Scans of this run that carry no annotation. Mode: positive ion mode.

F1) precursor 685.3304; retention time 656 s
226.9494 5
539.2384 44
540.2433 18
541.2226 5
557.2513 25
558.2446 8
559.2491 5
599.2960 51
600.2975 19
685.3321 100

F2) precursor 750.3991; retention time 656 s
158.9609 5
495.5698 7
685.3399 11
693.3505 7
709.3776 100
710.3806 46
711.3780 49
712.3802 18
713.3786 8
747.7038 7

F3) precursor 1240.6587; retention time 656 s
226.9533 12
498.8909 7
576.3107 5
577.3147 100
578.3179 35
579.3146 20
599.2805 5
663.3515 64
664.3528 27
744.7399 5

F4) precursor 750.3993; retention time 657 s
599.2961 7
600.3041 5
686.3265 6
693.3430 6
694.3519 5
709.3776 100
710.3835 50
711.3757 50
712.3763 18
713.3774 6

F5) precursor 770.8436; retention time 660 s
158.9658 31
226.9516 100
362.9258 41
430.9130 49
498.9019 63
499.9046 13
557.2726 12
566.8848 59
599.3096 13
634.8821 22

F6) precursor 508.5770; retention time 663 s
185.8420 1
226.9501 3
256.3002 2
270.3188 3
319.9693 2
371.1626 2
450.5083 2
506.3746 1
506.5409 3
508.5822 100

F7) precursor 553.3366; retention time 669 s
242.1844 7
441.3244 26
497.3926 100
497.4655 6
497.9318 5
498.3967 40
499.4010 11
520.4382 5
550.7343 7
551.7463 5

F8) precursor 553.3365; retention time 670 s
158.9998 6
227.0023 10
294.9987 5
441.3138 11
497.3958 100
498.3985 27
499.4508 6
515.4075 6
550.7246 5
551.7550 6

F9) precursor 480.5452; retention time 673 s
154.1915 80
198.8294 84
226.9993 69
228.2818 82
256.3212 80
441.4072 94
441.4386 100
442.4010 98

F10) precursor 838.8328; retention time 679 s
226.9498 100
362.9333 15
430.9130 48
431.9155 18
498.8980 23
566.8906 63
634.8801 20
702.8625 56
703.8557 16
770.8479 14

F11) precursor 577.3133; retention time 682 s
227.0006 11
462.3472 9
506.3434 12
507.3907 19
534.3898 13
535.3908 100
536.3951 40
574.5424 10
575.4352 9
575.5537 11

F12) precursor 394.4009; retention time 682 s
111.1424 23
121.1322 23
142.1539 31
147.1482 24
159.0034 41
227.0032 100
267.7138 25
283.7831 23
373.9666 24
392.2656 26

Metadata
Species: Cyanobacteria
MS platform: maXis
Preparation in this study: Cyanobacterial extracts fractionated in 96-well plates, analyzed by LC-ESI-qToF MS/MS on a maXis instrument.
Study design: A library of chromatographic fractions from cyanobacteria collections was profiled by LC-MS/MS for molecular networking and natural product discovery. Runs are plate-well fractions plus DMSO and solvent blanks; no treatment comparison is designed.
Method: LC-ESI-qToF MS/MS, maXis
Data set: Cyanobacteria
